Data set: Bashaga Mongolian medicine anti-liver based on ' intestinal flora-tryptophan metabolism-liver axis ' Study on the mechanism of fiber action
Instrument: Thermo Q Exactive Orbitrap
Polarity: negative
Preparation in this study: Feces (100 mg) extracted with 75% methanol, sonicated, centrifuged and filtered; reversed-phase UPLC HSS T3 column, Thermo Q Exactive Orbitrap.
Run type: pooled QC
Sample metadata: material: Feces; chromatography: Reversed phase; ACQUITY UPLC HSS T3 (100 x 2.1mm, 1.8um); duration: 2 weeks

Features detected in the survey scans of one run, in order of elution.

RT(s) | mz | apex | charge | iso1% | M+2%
245 | 166.8907 | 6.1e4 | - | - | -
247 | 244.0434 | 5.3e5 | - | - | -
247 | 517.0986 | 5.1e5 | - | - | -
247 | 425.3023 | 4.3e5 | - | - | -
247 | 553.3385 | 4.2e5 | - | - | -
247 | 279.1600 | 3.8e5 | - | - | -
247 | 429.3330 | 3.5e5 | - | - | -
247 | 361.2860 | 3.5e5 | - | - | -
247 | 553.3195 | 3.0e5 | - | - | -
247 | 503.3379 | 2.5e5 | - | - | -
247 | 225.1127 | 2.1e5 | - | - | -
247 | 443.2566 | 1.7e5 | - | - | -
247 | 342.2003 | 1.1e5 | - | - | -
247 | 181.1225 | 9.6e4 | - | - | -
247 | 476.2714 | 8.9e4 | - | - | -
247 | 405.2847 | 8.5e4 | - | - | -
247 | 404.2525 | 8.2e4 | - | - | -
247 | 278.6062 | 8.1e4 | - | - | -
247 | 271.0613 | 7.7e4 | - | - | -
247 | 372.2379 | 7.3e4 | - | - | -
247 | 371.1529 | 7.0e4 | - | - | -
247 | 354.2370 | 6.2e4 | - | - | -
247 | 127.0136 | 5.7e4 | - | - | -
247 | 464.3099 | 5.4e4 | - | - | -
247 | 411.1480 | 4.1e4 | - | - | -
249 | 271.1339 | 4.9e5 | - | - | -
249 | 134.8934 | 6.7e4 | - | - | -
249 | 349.1683 | 6.5e4 | - | - | -
253 | 343.1188 | 2.9e5 | - | - | -
253 | 269.0454 | 2.9e5 | - | - | -
253 | 355.2489 | 2.4e5 | 1 | 26 | -
253 | 347.1862 | 2.3e5 | - | - | -
253 | 316.1166 | 2.1e5 | - | - | -
253 | 497.3483 | 1.9e5 | - | - | -
253 | 269.1757 | 1.6e5 | - | - | -
253 | 583.2946 | 1.1e5 | - | - | -
253 | 605.2975 | 9.2e4 | - | - | -
253 | 531.2970 | 5.7e4 | - | - | -
256 | 293.1064 | 4.8e5 | 1 | 15 | -
256 | 183.1381 | 3.9e5 | - | - | -
256 | 581.2784 | 3.7e5 | 1 | 33 | -
256 | 569.3147 | 3.2e5 | 1 | 37 | -
256 | 485.2904 | 2.9e5 | - | - | -
256 | 170.8831 | 2.7e5 | - | - | -
256 | 519.3328 | 2.6e5 | - | - | -
256 | 461.2907 | 2.4e5 | 1 | 36 | -
256 | 475.3061 | 2.3e5 | - | - | -
256 | 505.3173 | 2.2e5 | 1 | 38 | -
256 | 491.3014 | 2.1e5 | 1 | 35 | -
256 | 493.3171 | 2.0e5 | - | - | -
256 | 315.1241 | 2.0e5 | - | - | -
256 | 448.3064 | 1.7e5 | - | - | -
256 | 503.2320 | 1.7e5 | - | - | -
256 | 489.2858 | 1.5e5 | - | - | -
256 | 495.3329 | 1.4e5 | - | - | -
256 | 397.2213 | 1.4e5 | - | - | -
256 | 377.2331 | 1.4e5 | - | - | -
256 | 445.1137 | 1.2e5 | - | - | -
256 | 465.2864 | 1.2e5 | - | - | -
256 | 357.2646 | 1.1e5 | - | - | -
256 | 211.0969 | 1.1e5 | - | - | -
256 | 401.2540 | 1.1e5 | - | - | -
256 | 473.2550 | 1.1e5 | - | - | -
256 | 357.2281 | 1.0e5 | - | - | -
256 | 447.2751 | 9.8e4 | - | - | -
256 | 335.1861 | 9.6e4 | - | - | -
256 | 240.9017 | 9.6e4 | - | - | -
256 | 419.2803 | 9.6e4 | - | - | -
256 | 473.2749 | 7.1e4 | - | - | -
256 | 257.1756 | 6.4e4 | - | - | -
256 | 463.2704 | 5.9e4 | - | - | -
256 | 158.9775 | 5.0e4 | - | - | -
256 | 271.1912 | 4.7e4 | - | - | -
256 | 316.6183 | 4.0e4 | - | - | -
258 | 421.1868 | 5.3e5 | - | - | -
258 | 375.1827 | 4.5e5 | - | - | -
258 | 299.0559 | 3.5e5 | - | - | -
258 | 371.2436 | 3.5e5 | - | - | -
258 | 475.2680 | 3.2e5 | - | - | -
258 | 415.1783 | 2.9e5 | - | - | -
258 | 517.3168 | 2.8e5 | 1 | 35 | -
258 | 357.1341 | 2.5e5 | - | - | -
258 | 377.1996 | 1.9e5 | - | - | -
258 | 395.2437 | 1.8e5 | - | - | -
258 | 816.5704 | 1.5e5 | - | - | -
258 | 414.2320 | 1.4e5 | - | - | -
258 | 507.3323 | 1.1e5 | - | - | -
258 | 146.9601 | 1.1e5 | - | - | -
258 | 509.3479 | 1.1e5 | - | - | -
258 | 419.2098 | 9.3e4 | - | - | -
258 | 549.3435 | 8.6e4 | - | - | -
258 | 498.2891 | 8.0e4 | - | - | -
258 | 352.2212 | 7.6e4 | - | - | -
258 | 529.2830 | 7.4e4 | - | - | -
258 | 162.0674 | 4.3e4 | - | - | -
258 | 367.1774 | 4.2e4 | - | - | -
260 | 373.1688 | 5.1e5 | 1 | 17 | -
260 | 335.0869 | 4.8e5 | - | - | -
260 | 491.1193 | 3.4e5 | - | - | -
260 | 461.9481 | 2.9e5 | - | - | -
260 | 327.1235 | 2.1e5 | - | - | -
260 | 361.2021 | 1.1e5 | - | - | -
260 | 163.0390 | 1.1e5 | - | - | -
260 | 533.3117 | 1.0e5 | - | - | -
260 | 345.1361 | 9.7e4 | - | - | -
260 | 417.2644 | 7.7e4 | - | - | -
260 | 505.3535 | 7.6e4 | - | - | -
260 | 542.3153 | 6.3e4 | - | - | -
260 | 374.1045 | 5.8e4 | - | - | -
262 | 565.2470 | 4.5e5 | - | - | -
262 | 501.3221 | 4.1e5 | - | - | -
262 | 403.2697 | 3.0e5 | - | - | -
262 | 457.2955 | 1.2e5 | - | - | -
262 | 528.3172 | 9.9e4 | - | - | -
262 | 479.3377 | 8.6e4 | - | - | -
262 | 301.1658 | 5.1e4 | - | - | -
268 | 321.1705 | 5.2e5 | - | - | -
268 | 329.0691 | 5.1e5 | - | - | -
268 | 346.0594 | 4.2e5 | - | - | -
268 | 167.1432 | 4.2e5 | - | - | -
268 | 463.3065 | 3.8e5 | 1 | 27 | -
268 | 341.1966 | 3.7e5 | - | - | -
268 | 178.8331 | 2.9e5 | - | - | -
268 | 176.8360 | 2.9e5 | - | - | -
268 | 159.8777 | 2.4e5 | - | - | -
268 | 224.8029 | 2.4e5 | - | - | -
268 | 861.2427 | 2.2e5 | - | - | -
268 | 196.8106 | 2.2e5 | - | - | -
268 | 565.2831 | 2.1e5 | - | - | -
268 | 126.9038 | 2.1e5 | - | - | -
268 | 145.8610 | 2.0e5 | - | - | -
268 | 226.8235 | 1.8e5 | - | - | -
268 | 500.2979 | 1.7e5 | - | - | -
268 | 547.2937 | 1.5e5 | - | - | -
268 | 459.2752 | 1.5e5 | 1 | 43 | -
268 | 161.8747 | 1.5e5 | - | - | -
268 | 481.2781 | 1.5e5 | - | - | -
268 | 226.8007 | 1.4e5 | - | - | -
268 | 139.8716 | 1.3e5 | - | - | -
268 | 225.9261 | 1.2e5 | - | - | -
268 | 362.7144 | 1.2e5 | - | - | -
268 | 449.2905 | 1.1e5 | - | - | -
268 | 158.8456 | 1.1e5 | - | - | -
268 | 208.9356 | 1.0e5 | - | - | -
268 | 491.3375 | 1.0e5 | - | - | -
268 | 537.2528 | 9.8e4 | - | - | -
268 | 360.7141 | 9.0e4 | - | - | -
268 | 180.8302 | 9.0e4 | - | - | -
268 | 559.3476 | 8.8e4 | - | - | -
268 | 525.2884 | 7.6e4 | - | - | -
268 | 459.3117 | 7.4e4 | - | - | -
268 | 393.2643 | 7.0e4 | - | - | -
268 | 511.2731 | 6.7e4 | - | - | -
268 | 585.3092 | 6.6e4 | - | - | -
268 | 372.2475 | 6.4e4 | - | - | -
268 | 527.2676 | 6.2e4 | - | - | -
268 | 513.2887 | 5.7e4 | - | - | -
268 | 407.2438 | 4.1e4 | - | - | -
268 | 195.1383 | 3.3e4 | - | - | -
271 | 359.2802 | 4.8e5 | 1 | 18 | -
271 | 253.1442 | 4.7e5 | 1 | 20 | -
271 | 299.1862 | 4.6e5 | - | - | -
271 | 124.8900 | 4.4e5 | - | - | -
271 | 473.2909 | 4.0e5 | 1 | 29 | -
271 | 164.8351 | 3.4e5 | - | - | -
271 | 379.2122 | 3.2e5 | - | - | -
271 | 551.2682 | 3.1e5 | - | - | -
271 | 477.3219 | 2.4e5 | 1 | 36 | -
271 | 325.2019 | 2.2e5 | - | - | -
271 | 475.3066 | 2.2e5 | 1 | 32 | -
271 | 399.2364 | 2.0e5 | - | - | -
271 | 481.3169 | 2.0e5 | - | - | -
271 | 339.1270 | 1.8e5 | - | - | -
271 | 685.2538 | 1.4e5 | - | - | -
271 | 543.3130 | 1.3e5 | - | - | -
271 | 369.1375 | 1.1e5 | - | - | -
271 | 535.2730 | 1.1e5 | - | - | -
271 | 355.2489 | 1.0e5 | - | - | -
271 | 507.3325 | 1.0e5 | - | - | -
271 | 286.6221 | 9.6e4 | - | - | -
271 | 385.1681 | 9.4e4 | - | - | -
271 | 515.3011 | 9.3e4 | - | - | -
271 | 523.3638 | 8.0e4 | - | - | -
271 | 581.2023 | 6.9e4 | - | - | -
271 | 120.8975 | 6.8e4 | - | - | -
271 | 522.3523 | 6.6e4 | - | - | -
271 | 417.2297 | 5.9e4 | - | - | -
271 | 177.0912 | 5.1e4 | - | - | -
271 | 435.2386 | 5.0e4 | - | - | -
271 | 557.3130 | 4.4e4 | - | - | -
271 | 285.6141 | 3.7e4 | - | - | -
273 | 409.1721 | 4.7e5 | 1 | 19 | -
273 | 365.2330 | 2.7e5 | - | - | -
273 | 106.0397 | 1.9e5 | - | - | -
273 | 539.3033 | 1.4e5 | - | - | -
273 | 109.0394 | 1.2e5 | - | - | -
273 | 551.3030 | 1.0e5 | - | - | -
273 | 125.0344 | 9.8e4 | - | - | -
273 | 122.0347 | 6.7e4 | - | - | -
273 | 137.0345 | 6.2e4 | - | - | -
